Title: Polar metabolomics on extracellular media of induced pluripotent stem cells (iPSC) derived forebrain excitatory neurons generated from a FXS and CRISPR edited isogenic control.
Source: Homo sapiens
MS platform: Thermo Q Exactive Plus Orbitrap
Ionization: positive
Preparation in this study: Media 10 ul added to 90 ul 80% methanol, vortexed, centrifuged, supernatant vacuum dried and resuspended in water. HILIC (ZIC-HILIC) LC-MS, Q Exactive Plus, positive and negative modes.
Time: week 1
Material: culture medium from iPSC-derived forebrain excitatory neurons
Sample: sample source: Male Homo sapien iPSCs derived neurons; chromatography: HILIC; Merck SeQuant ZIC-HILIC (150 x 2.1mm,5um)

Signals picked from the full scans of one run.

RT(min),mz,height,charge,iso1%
6.82,283.132,5.1e5,-,-
6.82,499.207,3.2e5,-,-
6.82,483.230,2.8e5,-,-
6.82,246.095,1.8e5,-,-
6.85,309.035,3.4e5,-,-
6.85,70.063,3.2e5,-,-
6.85,294.129,3.2e5,-,-
6.85,251.054,2.3e5,-,-
6.87,297.079,3.1e5,-,-
6.87,155.557,3.1e5,-,-
6.87,115.466,3.0e5,-,-
6.87,240.588,2.7e5,-,-
6.87,116.681,2.3e5,-,-
6.87,287.053,2.2e5,-,-
6.87,91.029,2.1e5,-,-
6.87,193.095,1.9e5,-,-
6.90,269.080,4.1e5,-,-
6.90,450.154,2.6e5,-,-
6.90,109.076,2.2e5,-,-
6.92,220.093,2.4e5,-,-
6.92,406.126,1.6e5,-,-
6.94,74.079,2.8e5,-,-
6.94,70.085,1.5e5,-,-
6.97,371.123,3.9e5,-,-
6.97,327.158,3.9e5,-,-
6.97,355.146,2.6e5,-,-
6.97,434.177,2.4e5,-,-
6.99,226.045,4.2e5,-,-
6.99,188.101,4.0e5,-,-
6.99,451.183,3.5e5,-,-
6.99,95.050,3.3e5,-,-
6.99,232.118,2.8e5,-,-
6.99,184.060,2.4e5,-,-
7.01,235.080,4.7e5,-,-
7.01,473.165,3.3e5,-,-
7.01,457.202,3.3e5,-,-
7.01,216.066,1.8e5,-,-
7.01,203.223,1.6e5,-,-
7.01,116.054,1.6e5,-,-
7.01,252.048,1.5e5,-,-
7.01,200.103,1.3e5,-,-
7.04,147.076,5.1e5,-,-
7.04,156.991,2.1e5,-,-
7.04,119.084,1.3e5,-,-
7.04,205.097,9.5e4,-,-
7.06,120.091,9.7e4,-,-
7.06,163.098,9.3e4,-,-
7.09,236.072,2.4e5,-,-
7.09,84.045,1.9e5,-,-
7.09,501.165,1.8e5,-,-
7.09,118.123,1.7e5,-,-
7.09,365.105,1.1e5,-,-
7.11,130.086,3.2e5,-,-
7.11,142.086,2.2e5,-,-
7.11,89.071,7.9e4,-,-
7.13,143.082,2.1e5,-,-
7.13,141.102,1.3e5,-,-
7.13,139.087,1.1e5,-,-
7.13,446.168,1.1e5,-,-
7.13,165.139,8.8e4,-,-
7.13,82.014,8.0e4,-,-
7.13,208.133,7.6e4,-,-
7.16,148.097,1.6e5,-,-
7.16,576.193,7.1e4,-,-
7.16,154.134,6.4e4,-,-
7.18,144.982,3.3e5,-,-
7.18,344.134,2.2e5,-,-
7.18,115.123,1.8e5,-,-
7.18,146.980,1.7e5,-,-
7.18,124.041,1.1e5,-,-
7.18,150.058,7.8e4,-,-
7.18,185.128,7.2e4,-,-
7.18,170.092,6.7e4,-,-
7.18,154.053,5.2e4,-,-
7.18,170.129,5.1e4,-,-
7.18,91.095,4.9e4,-,-
7.18,114.128,4.9e4,-,-
7.18,183.149,4.4e4,-,-
7.21,162.104,4.6e5,-,-
7.21,225.131,2.9e5,-,-
7.21,162.103,2.6e5,-,-
7.21,164.067,2.5e5,-,-
7.21,333.169,1.5e5,-,-
7.21,201.123,9.7e4,-,-
7.21,183.160,5.4e4,-,-
7.23,98.072,4.7e5,-,-
7.23,218.102,4.4e5,-,-
7.23,102.128,1.7e5,-,-
7.23,366.116,1.1e5,-,-
7.23,204.066,9.2e4,-,-
7.23,220.040,8.0e4,-,-
7.23,329.064,7.6e4,-,-
7.23,170.065,7.5e4,-,-
7.23,155.154,6.1e4,-,-
7.23,204.102,4.2e4,-,-
7.23,118.099,4.1e4,-,-
7.23,144.113,4.1e4,-,-
7.23,75.056,3.8e4,-,-
7.25,102.092,3.3e5,-,-
7.25,172.097,3.2e5,-,-
7.25,97.992,3.0e5,-,-
7.25,184.094,1.0e5,-,-
7.25,180.102,8.8e4,-,-
7.25,179.093,8.6e4,-,-
7.25,210.113,7.7e4,-,-
7.25,137.984,7.1e4,-,-
7.25,167.093,5.8e4,-,-
7.25,144.927,5.8e4,-,-
7.25,180.044,5.4e4,-,-
7.25,235.036,4.9e4,-,-
7.28,103.039,2.1e5,-,-
7.28,200.068,1.0e5,-,-
7.28,105.045,9.3e4,-,-
7.28,158.986,9.1e4,-,-
7.28,315.048,7.5e4,-,-
7.28,316.046,7.1e4,-,-
7.28,186.944,6.9e4,-,-
7.28,234.185,6.8e4,-,-
7.28,122.007,6.5e4,-,-
7.28,183.092,5.8e4,-,-
7.28,165.102,5.6e4,-,-
7.28,263.146,4.6e4,-,-
7.28,163.086,4.6e4,-,-
7.28,85.029,4.5e4,-,-
7.28,416.373,4.5e4,-,-
7.28,180.138,4.4e4,-,-
7.30,163.110,3.5e5,-,-
7.30,100.112,3.4e5,-,-
7.30,141.051,1.4e5,-,-
7.30,89.108,8.0e4,-,-
7.30,157.988,6.8e4,-,-
7.30,212.033,6.7e4,-,-
7.30,162.929,5.6e4,-,-
7.30,166.065,5.3e4,-,-
7.30,236.164,5.1e4,-,-
7.30,173.071,4.6e4,-,-
7.30,96.958,3.8e4,-,-
7.33,114.092,3.6e5,-,-
7.33,162.122,2.8e5,-,-
7.33,162.098,1.4e5,-,-
7.33,188.035,1.0e5,-,-
7.33,199.087,7.9e4,-,-
7.33,279.191,4.9e4,-,-
7.33,103.087,4.6e4,-,-
7.33,168.113,4.5e4,-,-
7.33,100.051,4.4e4,-,-
7.33,150.066,3.9e4,-,-
7.33,150.055,3.8e4,-,-
7.33,84.056,3.6e4,-,-
7.35,139.018,4.9e5,-,-
7.35,111.092,4.0e5,-,-
7.35,73.077,3.9e5,-,-
7.35,224.114,6.2e4,-,-
7.35,154.123,5.4e4,-,-
7.35,188.128,5.3e4,-,-
7.35,254.175,4.5e4,-,-
7.35,162.180,4.4e4,-,-
7.35,175.098,4.3e4,-,-
7.37,146.118,1.1e5,-,-
7.37,147.022,9.5e4,-,-
7.37,106.053,6.6e4,-,-
7.37,275.091,6.0e4,-,-
7.37,353.207,5.4e4,-,-
7.37,105.066,4.9e4,-,-
7.37,168.149,4.9e4,-,-
7.37,131.082,4.8e4,-,-
7.37,149.071,4.6e4,-,-
7.37,279.093,4.2e4,-,-
7.37,184.181,3.6e4,-,-
7.37,223.144,2.7e4,-,-
7.40,222.112,1.1e5,-,-
7.40,156.982,7.9e4,-,-
7.40,175.144,6.3e4,-,-
7.40,326.090,6.2e4,-,-
7.40,191.093,4.6e4,-,-
7.40,145.069,3.1e4,-,-
7.40,178.035,3.0e4,-,-
7.40,144.138,2.8e4,-,-
7.42,130.123,2.4e5,-,-
7.42,149.027,9.3e4,-,-
7.42,292.036,8.5e4,-,-
7.42,118.092,6.9e4,-,-
7.42,192.138,6.6e4,-,-
7.42,186.149,5.0e4,-,-
7.42,133.079,4.4e4,-,-
7.42,147.092,4.3e4,-,-
7.42,290.123,4.0e4,-,-
7.42,339.264,3.4e4,-,-
7.45,116.107,2.6e5,-,-
7.45,80.948,2.1e5,-,-
7.45,199.083,1.9e5,-,-
7.45,186.112,1.8e5,-,-
7.45,87.092,1.2e5,-,-
7.45,212.083,1.2e5,-,-
7.45,383.217,1.0e5,-,-
7.45,146.060,8.7e4,-,-
7.45,428.275,7.1e4,-,-
7.45,105.070,7.1e4,-,-
7.45,470.143,6.4e4,-,-
7.45,388.342,5.1e4,-,-
